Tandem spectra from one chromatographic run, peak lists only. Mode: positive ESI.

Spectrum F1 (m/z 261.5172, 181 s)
++++ [>50%] at m/z 116.107, 123.116, 102.091, 202.106.
+++ [20-50%] at m/z 145.049, 228.122, 128.110.
++ [5-20%] at m/z 198.167, 152.042, 125.043, 206.946, 101.025, 46.972, 117.105.

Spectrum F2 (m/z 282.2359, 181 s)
++++ [>50%] at m/z 138.126, 202.107.
+++ [20-50%] at m/z 164.089, 145.043, 95.080, 102.090, 123.121, 125.986, 101.027, 126.055, 162.076, 93.076, 197.048, 279.104.

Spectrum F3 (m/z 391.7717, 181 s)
++++ [>50%] at m/z 102.091, 116.107.
+++ [20-50%] at m/z 124.141, 149.024, 202.107, 168.990, 111.120, 102.074, 93.924, 283.021, 114.090, 212.088, 115.973, 94.957.

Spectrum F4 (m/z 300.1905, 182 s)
++++ [>50%] at m/z 143.094, 202.106, 159.064, 145.048.
+++ [20-50%] at m/z 116.105, 216.125, 227.136, 245.151, 123.114, 144.067, 228.115, 115.037, 136.089, 100.047.

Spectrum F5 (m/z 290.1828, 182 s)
++++ [>50%] at m/z 145.050, 123.116, 202.106, 102.091.
+++ [20-50%] at m/z 203.108, 99.045, 146.079, 228.123, 116.110, 135.088, 127.039, 228.183, 238.892, 146.052.

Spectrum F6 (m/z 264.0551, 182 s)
++++ [>50%] at m/z 125.016, 202.103, 154.032, 145.050.
+++ [20-50%] at m/z 127.010, 95.085, 170.047, 117.105, 227.138, 102.090, 116.107, 123.112, 230.936, 91.053.

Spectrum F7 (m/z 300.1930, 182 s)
++++ [>50%] at m/z 202.108, 99.043, 145.049, 123.115, 116.106.
+++ [20-50%] at m/z 96.088, 100.048, 144.905, 101.017, 102.092, 121.102, 115.038, 227.120, 146.062.

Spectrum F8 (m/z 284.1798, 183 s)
++++ [>50%] at m/z 202.109.
+++ [20-50%] at m/z 145.048, 123.117, 138.129, 126.056.
++ [5-20%] at m/z 143.091, 102.089, 101.025, 145.071, 227.138, 245.142, 89.066, 282.241, 204.109.

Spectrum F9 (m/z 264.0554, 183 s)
++++ [>50%] at m/z 125.015, 154.034.
+++ [20-50%] at m/z 128.106, 127.010, 102.097, 96.095, 116.100, 123.117, 124.115, 162.083, 99.044, 134.996, 118.993, 111.009.

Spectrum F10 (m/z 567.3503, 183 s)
++++ [>50%] at m/z 202.108.
+++ [20-50%] at m/z 485.274, 145.044, 170.832, 424.039, 123.116, 329.232, 152.955, 286.939.
++ [5-20%] at m/z 286.194, 201.129, 244.979, 203.110, 201.239.

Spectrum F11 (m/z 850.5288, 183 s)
++++ [>50%] at m/z 850.534.
+++ [20-50%] at m/z 563.980, 768.439, 202.104, 411.938, 486.291, 136.073, 306.168, 807.988, 228.132, 284.167, 408.829, 523.971, 636.031.

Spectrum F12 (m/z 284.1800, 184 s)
++++ [>50%] at m/z 202.107, 145.048.
+++ [20-50%] at m/z 123.115, 138.127.
++ [5-20%] at m/z 102.091, 228.122, 170.084, 126.052, 162.077, 100.046, 143.095, 156.097, 99.043, 203.104.

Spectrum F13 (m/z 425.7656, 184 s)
++++ [>50%] at m/z 202.106, 184.132, 143.093.
+++ [20-50%] at m/z 123.117, 203.113, 297.685, 228.124, 324.220, 166.154, 145.048, 57.079.
++ [5-20%] at m/z 156.094, 385.266, 393.110.

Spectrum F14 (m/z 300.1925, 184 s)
++++ [>50%] at m/z 123.115, 116.108, 159.070, 143.090, 216.119, 145.051, 128.106, 202.104, 102.091, 153.008.
+++ [20-50%] at m/z 189.988, 246.167, 146.055, 146.110.

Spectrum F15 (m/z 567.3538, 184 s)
++++ [>50%] at m/z 202.103, 485.281.
+++ [20-50%] at m/z 96.084, 488.781, 123.121, 258.938, 152.941, 285.195, 406.956, 376.085, 478.233, 486.267, 223.978, 229.119.

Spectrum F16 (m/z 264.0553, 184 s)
++++ [>50%] at m/z 125.016, 127.013.
+++ [20-50%] at m/z 102.091, 126.011, 124.947, 147.988, 145.044, 66.069, 202.109, 117.107, 154.035, 103.096, 228.123, 216.942.

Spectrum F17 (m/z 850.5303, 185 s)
++++ [>50%] at m/z 123.116, 202.114, 807.999.
+++ [20-50%] at m/z 236.128, 342.236, 207.057, 568.337, 232.099, 245.159, 319.937, 768.445, 327.227, 406.265, 285.181.

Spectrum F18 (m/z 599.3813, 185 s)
++++ [>50%] at m/z 102.092, 216.119, 123.116, 385.268.
+++ [20-50%] at m/z 298.200, 599.387, 128.106, 159.063, 416.229, 160.068, 322.856, 242.136, 141.037, 302.204.

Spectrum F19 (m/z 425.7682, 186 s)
++++ [>50%] at m/z 184.131, 202.105, 145.051, 245.139, 203.114.
+++ [20-50%] at m/z 123.114, 102.100, 156.106, 284.180, 78.955, 103.003, 297.690, 384.867, 225.037.

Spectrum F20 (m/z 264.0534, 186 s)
++++ [>50%] at m/z 154.040, 127.012, 125.014, 116.104, 120.057, 126.018, 202.105, 162.076, 102.089, 123.114.
+++ [20-50%] at m/z 216.945, 145.041, 160.831, 228.111.

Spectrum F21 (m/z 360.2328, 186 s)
++++ [>50%] at m/z 156.953, 262.860, 258.068, 318.010, 146.111, 159.054, 234.126, 344.234, 102.080, 246.129, 101.065, 239.083, 179.066, 345.249.

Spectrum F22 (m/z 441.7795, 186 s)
++++ [>50%] at m/z 216.120, 285.181, 245.150, 297.674, 294.220, 143.092.
+++ [20-50%] at m/z 117.111, 234.176, 185.168, 203.112, 271.150, 385.249, 115.038, 286.177.

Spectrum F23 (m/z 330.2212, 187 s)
++++ [>50%] at m/z 116.108, 142.129.
+++ [20-50%] at m/z 123.116, 117.109, 207.157, 187.123, 202.132, 263.099, 227.140, 143.125, 135.037, 170.047.
++ [5-20%] at m/z 115.893, 95.089.

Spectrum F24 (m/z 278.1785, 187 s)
++++ [>50%] at m/z 123.116.
+++ [20-50%] at m/z 117.105, 198.933, 145.048, 171.122, 202.109, 228.120, 137.958, 159.072, 140.145, 205.859, 115.038, 191.974, 76.997.

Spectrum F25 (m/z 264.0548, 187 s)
++++ [>50%] at m/z 125.016, 102.091, 127.013, 145.047, 123.109, 56.032, 154.041.
+++ [20-50%] at m/z 202.105, 115.061, 99.042, 123.118, 128.104, 141.111, 142.124.

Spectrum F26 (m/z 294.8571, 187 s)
++++ [>50%] at m/z 202.104, 145.052, 99.044, 159.062, 227.142, 123.116, 169.101.
+++ [20-50%] at m/z 140.145, 124.119, 115.037, 202.126, 121.099, 143.087, 203.118.

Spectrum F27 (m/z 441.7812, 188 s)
++++ [>50%] at m/z 216.126, 123.115, 202.107, 102.092.
+++ [20-50%] at m/z 184.122, 343.253, 223.213, 207.826, 166.178, 201.123, 258.878, 334.722, 49.006, 242.914.

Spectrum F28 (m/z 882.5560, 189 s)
++++ [>50%] at m/z 882.564, 385.270, 102.091, 103.097, 47.995.
+++ [20-50%] at m/z 216.126, 665.874, 655.937, 52.902, 759.014, 285.180, 44.999, 499.296, 133.978.

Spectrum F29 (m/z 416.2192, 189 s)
++++ [>50%] at m/z 159.064, 216.122.
+++ [20-50%] at m/z 123.117, 102.092, 99.043, 202.108, 145.054, 103.054.
++ [5-20%] at m/z 103.092, 176.090, 307.103, 82.910, 184.170, 234.867.

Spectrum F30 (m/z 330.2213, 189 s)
++++ [>50%] at m/z 116.106.
+++ [20-50%] at m/z 115.040, 142.125.
++ [5-20%] at m/z 202.107, 330.218, 145.054, 144.068, 124.124, 95.076, 110.097, 295.184, 184.011, 96.074, 219.845.

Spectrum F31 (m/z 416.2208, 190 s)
++++ [>50%] at m/z 216.124, 159.065.
+++ [20-50%] at m/z 123.116.
++ [5-20%] at m/z 99.046, 242.138, 102.095, 217.131, 145.047, 202.111, 321.695, 101.017, 124.121, 212.155, 274.874.

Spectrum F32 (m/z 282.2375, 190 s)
++++ [>50%] at m/z 138.128.
+++ [20-50%] at m/z 282.239, 139.131, 123.111, 159.063, 202.104, 143.092, 145.045.
++ [5-20%] at m/z 51.027, 271.964, 156.099, 95.085, 226.098, 149.072.

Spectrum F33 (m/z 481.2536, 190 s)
++++ [>50%] at m/z 481.257.
+++ [20-50%] at m/z 406.884, 215.929, 365.846, 155.088, 368.864, 162.023, 344.859, 392.208, 433.092.
++ [5-20%] at m/z 395.205, 79.084, 479.061, 413.819.

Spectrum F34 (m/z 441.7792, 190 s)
++++ [>50%] at m/z 102.088, 202.100, 228.123.
+++ [20-50%] at m/z 103.094, 126.054, 234.995, 123.110, 167.158, 214.079, 244.957, 109.113, 408.354, 215.914, 240.069.

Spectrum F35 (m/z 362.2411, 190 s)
++++ [>50%] at m/z 362.245, 344.237, 77.063.
+++ [20-50%] at m/z 235.129, 129.068, 260.096, 306.249, 117.112, 233.144, 332.095, 234.142, 102.088, 221.122, 262.164.

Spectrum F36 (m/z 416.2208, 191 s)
++++ [>50%] at m/z 123.115, 202.108, 216.120, 145.050.
+++ [20-50%] at m/z 159.065, 203.106, 99.043, 331.805, 269.165, 156.099, 136.822, 162.081, 299.133, 95.089.

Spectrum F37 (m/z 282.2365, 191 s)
++++ [>50%] at m/z 138.128, 202.106, 139.129.
+++ [20-50%] at m/z 145.052, 156.098, 216.122, 138.164, 108.043, 58.891, 143.094, 189.106, 152.868, 155.016, 102.092.

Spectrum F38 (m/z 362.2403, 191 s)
++++ [>50%] at m/z 342.218, 344.233, 149.041, 234.122, 228.923.
+++ [20-50%] at m/z 295.201, 287.259, 330.208, 205.089, 315.149, 283.132, 123.110, 203.081, 296.923.

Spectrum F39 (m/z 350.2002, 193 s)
++++ [>50%] at m/z 143.095, 216.121, 145.050.
+++ [20-50%] at m/z 159.061, 202.111, 123.116, 239.099, 99.044, 102.091, 134.968, 113.127, 122.037, 240.100, 227.144.

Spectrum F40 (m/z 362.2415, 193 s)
++++ [>50%] at m/z 344.242, 234.135, 248.157, 247.127, 345.229, 236.912, 145.049, 342.214, 93.068, 179.919, 130.997, 249.155, 262.166, 207.120.

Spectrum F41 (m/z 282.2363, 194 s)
++++ [>50%] at m/z 138.127.
+++ [20-50%] at m/z 212.108, 56.969, 101.950, 81.089, 139.132.
++ [5-20%] at m/z 91.049, 167.101, 105.070, 202.121, 86.007, 184.097, 93.068, 96.086.

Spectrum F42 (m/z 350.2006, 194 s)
++++ [>50%] at m/z 145.049, 101.024, 239.093.
+++ [20-50%] at m/z 234.733, 202.108, 107.054, 241.053, 240.127, 240.093, 159.057, 102.089, 285.205, 348.193, 194.095.

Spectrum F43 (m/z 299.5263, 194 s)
++++ [>50%] at m/z 145.050, 116.109, 123.117.
+++ [20-50%] at m/z 216.118, 202.106, 203.108, 102.095, 156.106, 55.913, 143.093, 191.944, 142.121, 144.890, 159.064.

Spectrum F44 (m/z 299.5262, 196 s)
++++ [>50%] at m/z 116.105, 99.045.
+++ [20-50%] at m/z 123.117, 145.052, 297.163, 124.117, 204.018, 216.125, 159.072, 142.115, 246.132, 228.114, 144.055, 227.129.

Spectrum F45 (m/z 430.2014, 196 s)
++++ [>50%] at m/z 184.095, 307.828, 272.129, 172.111, 188.076, 168.070, 177.991.
+++ [20-50%] at m/z 313.131, 305.890, 112.115, 108.082, 159.104, 238.133, 427.213.

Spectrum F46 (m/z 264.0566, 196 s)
++++ [>50%] at m/z 125.015.
+++ [20-50%] at m/z 127.009, 205.020, 158.007, 249.061, 193.917.
++ [5-20%] at m/z 140.929, 156.046, 179.013, 124.941, 207.114, 225.019, 134.040, 122.109.

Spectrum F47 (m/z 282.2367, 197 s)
++++ [>50%] at m/z 138.127.
+++ [20-50%] at m/z 282.240.
++ [5-20%] at m/z 136.117, 231.018, 123.116, 95.081, 139.127, 114.100, 93.074, 151.912, 159.057, 91.070, 212.900, 50.999.

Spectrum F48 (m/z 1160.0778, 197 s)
++++ [>50%] at m/z 239.088.
+++ [20-50%] at m/z 974.345, 241.068, 107.964, 241.093, 835.168, 920.336, 181.779, 765.591, 240.091, 629.098, 720.889.
++ [5-20%] at m/z 239.163, 715.065.

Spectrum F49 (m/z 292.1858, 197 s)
++++ [>50%] at m/z 145.049, 202.107, 123.117, 143.092.
+++ [20-50%] at m/z 144.059, 115.039, 104.075, 216.111, 146.910, 234.943, 97.991, 169.096, 99.041, 184.095.

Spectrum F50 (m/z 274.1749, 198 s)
++++ [>50%] at m/z 185.122, 274.177.
+++ [20-50%] at m/z 186.126, 146.057, 198.162, 272.210, 156.081, 238.166, 132.961, 143.087, 199.129, 200.111, 167.072, 187.124.

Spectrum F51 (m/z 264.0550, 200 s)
++++ [>50%] at m/z 125.015.
+++ [20-50%] at m/z 154.036, 127.013.
++ [5-20%] at m/z 102.096, 208.136, 154.004, 219.090, 126.019, 63.036, 122.098, 123.112, 198.919, 156.035, 124.992.

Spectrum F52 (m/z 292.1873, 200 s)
++++ [>50%] at m/z 202.108, 123.122, 102.093, 149.014.
+++ [20-50%] at m/z 129.020, 115.059, 143.094, 216.125, 270.944, 101.021, 170.081, 97.993, 145.056, 209.055.

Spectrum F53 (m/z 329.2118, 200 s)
++++ [>50%] at m/z 145.051, 246.137, 217.203, 196.124, 174.993.
+++ [20-50%] at m/z 316.879, 100.075, 121.100, 257.151, 312.156, 202.107, 123.116, 216.119, 216.822.

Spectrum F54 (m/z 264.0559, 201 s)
++++ [>50%] at m/z 125.015.
+++ [20-50%] at m/z 127.012, 154.042, 126.020.
++ [5-20%] at m/z 48.901, 123.116, 162.071, 178.999, 129.842, 202.098, 156.042, 186.131, 91.996, 145.056.

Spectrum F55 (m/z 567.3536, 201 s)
++++ [>50%] at m/z 485.289, 285.177, 245.151, 567.358.
+++ [20-50%] at m/z 166.173, 284.187, 453.338, 329.076, 511.296, 227.144, 285.203, 467.375, 145.034, 145.051.

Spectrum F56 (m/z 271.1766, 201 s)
++++ [>50%] at m/z 185.120, 198.126, 212.142, 271.177.
+++ [20-50%] at m/z 184.108, 226.155, 171.910, 168.070, 145.045, 170.092, 108.974, 136.936, 146.973, 95.078.

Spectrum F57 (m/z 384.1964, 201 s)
++++ [>50%] at m/z 359.176, 199.076, 315.146, 241.134, 213.104, 312.705, 327.227, 347.195, 336.184, 207.063, 220.120, 346.058, 123.119, 145.051.

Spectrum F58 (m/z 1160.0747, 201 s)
++++ [>50%] at m/z 239.088.
+++ [20-50%] at m/z 241.060.
++ [5-20%] at m/z 240.090, 146.187, 181.040, 403.498, 942.630, 174.996, 922.015, 237.970, 932.440, 302.180, 370.371, 920.173.

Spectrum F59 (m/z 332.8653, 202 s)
++++ [>50%] at m/z 145.051, 99.041, 123.114, 216.125, 115.037.
+++ [20-50%] at m/z 159.065, 288.901, 143.094, 108.084, 247.148, 102.090, 144.071, 246.148, 202.106.

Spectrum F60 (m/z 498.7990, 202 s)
++++ [>50%] at m/z 123.116, 184.097, 284.181, 158.177.
+++ [20-50%] at m/z 437.048, 122.896, 181.096, 216.123, 217.100, 291.186, 124.117, 365.066, 98.987, 327.158.

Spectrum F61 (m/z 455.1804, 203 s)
++++ [>50%] at m/z 239.087.
+++ [20-50%] at m/z 240.089.
++ [5-20%] at m/z 355.142, 133.982, 296.998, 398.847, 385.996, 298.206, 69.942, 164.821, 226.820, 309.167, 190.024, 242.087.

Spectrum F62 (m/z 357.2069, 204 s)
++++ [>50%] at m/z 143.095, 216.122, 115.039, 202.110, 159.065.
+++ [20-50%] at m/z 126.060, 99.044, 324.214, 203.106, 100.049, 115.068, 88.032, 204.118, 146.045.

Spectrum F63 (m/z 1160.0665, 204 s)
++++ [>50%] at m/z 239.089.
++ [5-20%] at m/z 241.068, 108.943, 239.126, 855.410, 181.093, 132.886, 302.197, 238.068, 240.090, 329.235, 93.127, 310.141, 633.373.

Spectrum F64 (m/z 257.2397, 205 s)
++++ [>50%] at m/z 125.009, 162.129, 72.045, 124.954.
+++ [20-50%] at m/z 171.949, 198.100, 197.121, 198.922, 239.126, 102.090, 215.081, 115.975, 145.058, 255.122.

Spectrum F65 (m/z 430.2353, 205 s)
++++ [>50%] at m/z 216.122, 159.064.
+++ [20-50%] at m/z 217.125, 99.043, 123.116, 115.038.
++ [5-20%] at m/z 242.135, 176.088, 243.144, 102.088, 52.979, 102.850, 160.067, 94.121.

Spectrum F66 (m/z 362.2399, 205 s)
++++ [>50%] at m/z 362.241.
+++ [20-50%] at m/z 234.132, 344.233, 345.234.
++ [5-20%] at m/z 219.118, 92.011, 115.136, 144.950, 248.154, 182.094, 205.097, 338.688, 207.126, 297.338.

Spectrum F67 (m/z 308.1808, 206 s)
++++ [>50%] at m/z 195.064.
+++ [20-50%] at m/z 152.043, 196.073, 192.073, 147.050, 180.040, 191.068, 145.047, 101.023, 102.090, 146.043, 181.045, 177.053, 121.061.

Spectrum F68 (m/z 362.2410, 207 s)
++++ [>50%] at m/z 362.244, 344.234, 345.236.
+++ [20-50%] at m/z 342.218, 207.116, 234.130, 278.077, 248.229, 125.116.
++ [5-20%] at m/z 216.122, 142.951, 150.930, 171.159, 250.930.

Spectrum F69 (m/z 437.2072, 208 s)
++++ [>50%] at m/z 258.109, 188.098, 191.111, 183.081, 314.863, 103.040, 203.109, 123.097, 156.940, 261.909, 282.883.
+++ [20-50%] at m/z 122.103, 162.093, 172.182.

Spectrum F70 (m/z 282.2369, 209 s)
++++ [>50%] at m/z 138.127.
++ [5-20%] at m/z 139.130, 102.088, 91.057, 92.061, 108.932, 156.141, 210.133, 97.089, 221.877, 240.167, 146.062, 94.073, 115.113.

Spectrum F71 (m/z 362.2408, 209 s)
++++ [>50%] at m/z 362.244.
+++ [20-50%] at m/z 331.199.
++ [5-20%] at m/z 288.174, 234.127, 207.154, 179.074, 314.658, 219.114, 212.149, 304.172, 191.087, 207.114, 76.984, 246.127.

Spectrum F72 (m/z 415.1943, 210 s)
++++ [>50%] at m/z 252.102, 183.099, 216.122, 250.133, 215.788, 299.043, 87.047, 296.134.
+++ [20-50%] at m/z 316.132, 118.074, 324.184, 244.132, 140.957, 222.108.

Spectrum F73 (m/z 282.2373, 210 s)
++++ [>50%] at m/z 138.128.
++ [5-20%] at m/z 139.126, 212.146, 91.053, 185.120, 50.070, 184.111, 95.078, 145.041, 140.137.
+ [<5%] at m/z 93.066, 172.103, 122.942, 201.160.

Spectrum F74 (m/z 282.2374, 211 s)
++++ [>50%] at m/z 138.127.
+++ [20-50%] at m/z 282.240.
++ [5-20%] at m/z 139.132, 95.087, 198.127, 185.117, 145.046, 183.115, 93.070, 114.910, 77.964, 136.931, 166.869, 167.145.

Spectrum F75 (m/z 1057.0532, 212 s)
++++ [>50%] at m/z 136.074, 944.007.
+++ [20-50%] at m/z 159.067, 241.078, 511.985, 464.038, 133.980, 702.718, 631.837, 945.008, 541.312, 408.804, 482.063, 722.644.

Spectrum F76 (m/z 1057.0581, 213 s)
++++ [>50%] at m/z 943.997.
+++ [20-50%] at m/z 538.721, 751.268, 789.232, 686.185, 154.083, 713.820, 150.969, 717.670, 882.676, 136.073, 119.904, 797.080, 868.013.

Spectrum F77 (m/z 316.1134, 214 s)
++++ [>50%] at m/z 107.051, 189.032, 145.056, 170.018, 120.096, 172.106, 230.030.
+++ [20-50%] at m/z 121.062, 135.033, 128.993, 196.060, 154.016, 71.081, 127.023.

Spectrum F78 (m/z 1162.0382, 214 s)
++++ [>50%] at m/z 241.066.
+++ [20-50%] at m/z 239.088, 242.074, 158.009, 445.532, 240.871, 241.146, 778.688, 644.027, 750.156, 787.689, 717.804, 931.698, 181.037.

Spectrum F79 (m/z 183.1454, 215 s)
++++ [>50%] at m/z 98.986.
+++ [20-50%] at m/z 127.016, 138.958, 116.928, 134.896, 128.064.

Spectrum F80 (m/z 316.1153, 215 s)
++++ [>50%] at m/z 161.084, 260.059, 202.102.
+++ [20-50%] at m/z 154.071, 123.884, 194.081, 115.040, 243.131, 142.023, 107.047, 234.949, 261.060, 132.975, 262.060.

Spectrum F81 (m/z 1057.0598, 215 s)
++++ [>50%] at m/z 944.982, 136.074, 445.822, 943.994, 821.300, 85.025, 938.850.
+++ [20-50%] at m/z 703.652, 217.082, 821.249, 719.143, 727.638, 647.679, 669.819.

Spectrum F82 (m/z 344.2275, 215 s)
++++ [>50%] at m/z 215.083.
+++ [20-50%] at m/z 271.144, 172.037, 212.090, 143.091, 144.043, 251.912, 216.977, 273.172, 116.048, 205.069, 328.153, 213.094, 142.065.

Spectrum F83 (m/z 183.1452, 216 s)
++++ [>50%] at m/z 98.982, 150.017.
+++ [20-50%] at m/z 155.066, 168.922, 170.099.
+ [<5%] at m/z 118.014.

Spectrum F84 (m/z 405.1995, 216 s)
++++ [>50%] at m/z 271.147, 194.095, 262.147, 241.136, 226.123, 209.110, 298.160, 196.091, 331.185, 213.124, 354.195, 345.686, 133.060, 253.131.

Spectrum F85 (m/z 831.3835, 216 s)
++++ [>50%] at m/z 831.386.
+++ [20-50%] at m/z 771.374, 589.813, 689.751, 402.839, 268.972, 523.283, 647.386, 215.073, 696.485, 557.251, 780.617, 542.317, 543.281.

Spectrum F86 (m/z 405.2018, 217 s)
++++ [>50%] at m/z 271.146, 241.139, 270.141, 262.139, 194.082, 225.138, 220.112, 232.131.
+++ [20-50%] at m/z 240.134, 144.078, 122.096, 354.177, 217.125, 322.155.

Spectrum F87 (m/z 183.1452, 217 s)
++++ [>50%] at m/z 98.986.
+++ [20-50%] at m/z 106.966, 97.958, 112.028, 116.972, 118.934, 98.957, 130.947, 126.971.

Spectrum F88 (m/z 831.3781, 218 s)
++++ [>50%] at m/z 540.278, 579.305, 772.398, 647.355, 353.188, 683.300, 771.423.
+++ [20-50%] at m/z 523.284, 563.281, 540.839, 522.272, 562.237, 501.777, 397.852.

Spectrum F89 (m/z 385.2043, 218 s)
++++ [>50%] at m/z 144.081, 200.092, 242.142, 272.152, 272.123, 218.119, 137.042.
+++ [20-50%] at m/z 151.064, 327.141, 196.079, 256.153, 158.099, 187.093, 355.698.

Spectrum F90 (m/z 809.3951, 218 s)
++++ [>50%] at m/z 807.393, 522.275, 540.267, 354.171, 749.380.
+++ [20-50%] at m/z 225.132, 350.146, 353.183, 144.080, 260.138, 274.145, 507.280, 791.399, 414.061.

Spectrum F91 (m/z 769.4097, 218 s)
++++ [>50%] at m/z 427.222, 769.416, 281.172, 355.203.
+++ [20-50%] at m/z 751.413, 253.060, 281.085, 393.272, 145.087, 440.241, 152.030, 296.121, 298.204, 115.093.

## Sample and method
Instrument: maXis
Extract: methanol
Dose: 10 µM
Run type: standard
Dataset: NIH Pharmacologically Active Library
